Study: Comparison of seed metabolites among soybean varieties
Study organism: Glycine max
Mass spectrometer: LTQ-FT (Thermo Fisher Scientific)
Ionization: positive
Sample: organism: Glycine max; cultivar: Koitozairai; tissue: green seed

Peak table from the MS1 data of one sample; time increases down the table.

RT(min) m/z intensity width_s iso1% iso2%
53.96 378.038 4.1e3 78 - -
53.96 1124.513 2.8e3 131 - -
53.96 1124.597 2.7e3 96 - -
53.96 764.539 2.0e3 70 - -
53.96 1132.706 1.8e3 28 - -
53.96 885.500 1.1e3 154 - -
53.96 1126.715 1.1e3 33 - -
53.96 607.266 9.9e2 20 - -
54.01 283.282 4.5e3 17 - -
54.01 236.184 3.4e3 23 - -
54.01 1120.756 1.9e3 64 - -
54.01 609.267 1.4e3 124 - -
54.01 435.781 1.4e3 84 - -
54.05 1123.759 3.7e3 261 - -
54.05 872.555 2.2e3 30 - -
54.05 1039.488 1.2e3 44 - -
54.05 1125.559 1.1e3 160 - -
54.05 561.840 8.9e2 49 - -
54.08 282.282 4.2e3 17 - -
54.08 1140.617 2.7e3 82 - -
54.08 1126.686 2.7e3 98 - -
54.08 694.496 2.2e3 28 67 -
54.08 1140.704 2.0e3 78 - -
54.08 561.820 1.9e3 133 - -
54.08 811.919 1.8e3 36 - -
54.13 1123.781 3.1e3 20 71 -
54.13 282.268 1.9e3 15 - -
54.13 1124.821 1.8e3 36 - -
54.13 1101.608 1.4e3 39 60 -
54.13 1134.710 1.3e3 20 - -
54.13 1123.900 1.2e3 42 - -
54.13 1119.831 1.2e3 24 86 -
54.13 810.372 1.2e3 112 - -
54.13 1102.643 1.1e3 62 - -
54.13 872.473 1.0e3 28 - -
54.13 897.575 1.0e3 33 - -
54.13 117.590 8.9e2 37 - -
54.17 376.019 3.0e3 33 28 108
54.17 1124.763 2.4e3 70 - -
54.17 1124.596 2.2e3 34 65 -
54.17 380.024 1.8e3 62 - -
54.17 1125.743 1.4e3 52 - -
54.17 1123.863 1.2e3 121 - -
54.25 897.628 5.4e3 78 - -
54.25 1081.611 1.1e3 31 - -
54.25 810.461 1.0e3 141 - -
54.30 680.481 1.2e3 27 - -
54.30 188.013 8.7e2 32 - -
54.30 561.790 8.4e2 32 - -
54.34 304.640 1.2e3 57 - -
54.34 117.589 1.1e3 94 - -
54.34 885.587 1.0e3 54 - -
54.39 583.415 2.5e3 24 - -
54.39 885.533 1.5e3 27 - -
54.43 593.276 2.8e3 14 - -
54.43 1040.480 1.5e3 62 - -
54.48 376.019 2.3e3 24 - -
54.52 871.652 1.2e3 53 - -
54.57 715.487 1.4e3 33 - -
54.57 376.053 8.5e2 125 - -
54.61 381.036 2.5e3 89 - -
54.61 1428.100 1.2e3 16 - -
54.61 607.265 1.2e3 51 - -
54.61 1134.797 1.0e3 83 - -
54.66 714.518 3.3e3 41 48 -
54.66 1489.083 2.3e3 32 86 47
54.66 715.575 1.3e3 41 - -
54.70 1146.756 2.5e3 54 - -
54.70 714.483 2.3e3 46 - -
54.70 714.531 1.4e3 22 - -
54.70 188.017 1.3e3 84 - -
54.70 1119.658 1.2e3 24 - -
54.70 696.541 1.0e3 38 - -
54.75 714.502 1.9e3 38 57 -
54.75 714.572 1.5e3 46 - -
54.79 885.553 7.0e3 180 - -
54.79 887.560 1.7e3 27 - -
54.84 714.585 1.8e3 43 - -
54.84 540.946 1.6e3 8 - -
54.84 1383.812 1.5e3 24 - -
54.84 685.481 1.3e3 22 - -
54.84 614.500 1.2e3 38 - -
54.84 775.580 9.4e2 24 - -
54.84 1118.596 8.5e2 59 - -
54.88 613.508 2.4e3 32 39 -
54.88 794.569 2.1e3 40 - -
54.88 613.471 2.0e3 38 37 -
54.88 1147.758 1.9e3 43 - -
54.88 792.521 1.6e3 46 - -
54.88 699.496 1.2e3 27 - -
54.88 1133.572 9.5e2 70 - -
54.93 654.510 1.9e3 38 - -
54.93 306.735 9.5e2 35 - -
54.97 806.578 5.4e3 38 52 20
54.97 613.496 3.3e3 32 - -
54.97 613.458 3.1e3 35 40 -
54.97 407.244 1.7e3 11 - -
54.97 1101.605 1.4e3 66 - -
54.97 845.590 1.4e3 27 - -
55.02 886.557 4.7e3 108 - -
55.02 775.498 1.0e3 24 - -
55.02 306.742 8.6e2 32 - -
55.02 550.830 8.2e2 30 - -
55.06 613.432 1.0e3 43 - -
55.06 793.527 9.6e2 32 - -
55.06 559.353 8.9e2 62 - -
55.11 1121.732 9.6e2 49 - -
55.11 792.603 9.6e2 40 - -
55.11 775.561 8.9e2 32 - -
55.11 873.556 8.6e2 22 - -
55.11 793.590 8.3e2 30 - -
55.11 872.476 8.2e2 46 - -
55.15 1102.716 5.1e3 35 - -
55.15 871.601 2.5e3 77 - -
55.15 1124.761 1.7e3 27 52 -
55.15 1133.662 1.7e3 57 64 -
55.15 1132.568 1.6e3 54 - -
55.15 1101.639 1.5e3 22 - -
55.15 1118.629 1.3e3 67 66 -
55.15 792.536 9.8e2 22 - -
55.15 1104.730 9.4e2 22 - -
55.20 583.415 2.2e3 27 - -
55.20 626.279 9.8e2 16 - -
55.24 540.612 1.7e3 14 - -
55.24 309.998 1.4e3 27 - -
55.24 1102.791 1.2e3 87 - -
55.24 379.044 1.2e3 40 - -
55.24 1132.922 1.1e3 24 - -
55.24 1102.581 1.1e3 141 - -
55.24 378.051 1.1e3 70 - -
55.24 1083.690 1.0e3 54 - -
55.24 792.589 9.3e2 35 - -
55.29 1124.785 1.1e3 16 - -
55.29 188.017 1.1e3 50 - -
55.33 1123.591 2.5e3 27 - -
55.33 378.016 2.5e3 22 - -
55.33 376.019 2.3e3 57 - -
55.38 1140.701 1.9e3 93 - -
55.38 1125.515 1.3e3 56 - -
55.38 235.186 1.0e3 45 - -
55.42 236.184 3.6e3 45 - -
55.42 1123.473 1.2e3 74 - -
55.42 1102.605 9.0e2 32 - -
55.51 1141.706 8.8e2 19 - -
55.55 702.507 1.7e3 90 - -
55.55 377.032 9.3e2 91 - -
55.55 1118.859 9.1e2 35 - -
55.60 378.016 2.3e3 16 - -
55.60 740.523 1.4e3 66 - -
55.60 561.835 9.2e2 45 - -
55.64 726.508 2.4e3 42 - -
55.64 1124.786 1.5e3 24 - -
55.64 1102.536 1.1e3 91 - -
55.68 378.039 3.7e3 34 - -
55.68 1125.766 9.4e2 31 - -
55.73 562.321 1.3e3 96 - -
55.73 1081.611 1.0e3 69 - -
55.73 626.280 8.3e2 24 - -
55.77 1123.509 3.7e3 98 - -
55.77 376.019 2.1e3 29 - -
55.77 872.553 1.1e3 61 - -
55.77 1123.863 1.0e3 74 - -
55.77 380.013 9.1e2 21 - -
55.77 1124.440 8.9e2 60 - -
55.81 1124.557 2.5e3 101 - -
55.81 728.523 1.2e3 47 - -
55.86 378.051 9.0e2 56 - -
55.90 1101.829 1.2e3 63 - -
55.90 559.353 1.2e3 47 - -
55.90 872.605 1.1e3 69 - -
55.90 1103.666 1.1e3 36 - -
55.90 810.441 8.5e2 31 - -
55.90 810.460 8.2e2 50 - -
55.99 1118.649 9.8e2 50 - -
55.99 236.177 8.3e2 66 - -
56.03 1104.709 1.8e3 18 - -
56.03 382.029 1.4e3 88 - -
56.07 1124.741 2.8e3 98 45 -
56.07 1141.613 1.3e3 34 - -
56.07 561.834 1.2e3 45 - -
56.07 1124.823 1.2e3 88 - -
56.07 188.017 1.1e3 48 - -
56.07 810.371 9.1e2 55 - -
56.12 378.016 2.6e3 16 - -
56.12 1125.560 1.2e3 82 - -
56.12 1133.615 1.0e3 43 - -
56.12 730.538 9.4e2 27 - -
56.16 540.612 1.8e3 39 - -
56.16 772.594 1.2e3 21 - -
56.16 962.677 1.2e3 24 - -
56.16 699.595 1.0e3 16 - -
56.20 1119.818 1.1e3 120 - -
56.20 1120.757 8.8e2 16 - -
56.20 1141.748 8.5e2 66 - -
56.25 699.496 9.8e2 29 - -
56.25 377.044 8.7e2 39 - -
56.34 1123.736 4.7e3 93 - -
56.34 1139.699 2.9e3 79 - -
56.34 1123.821 2.2e3 37 - -
56.34 1102.617 1.1e3 19 - -
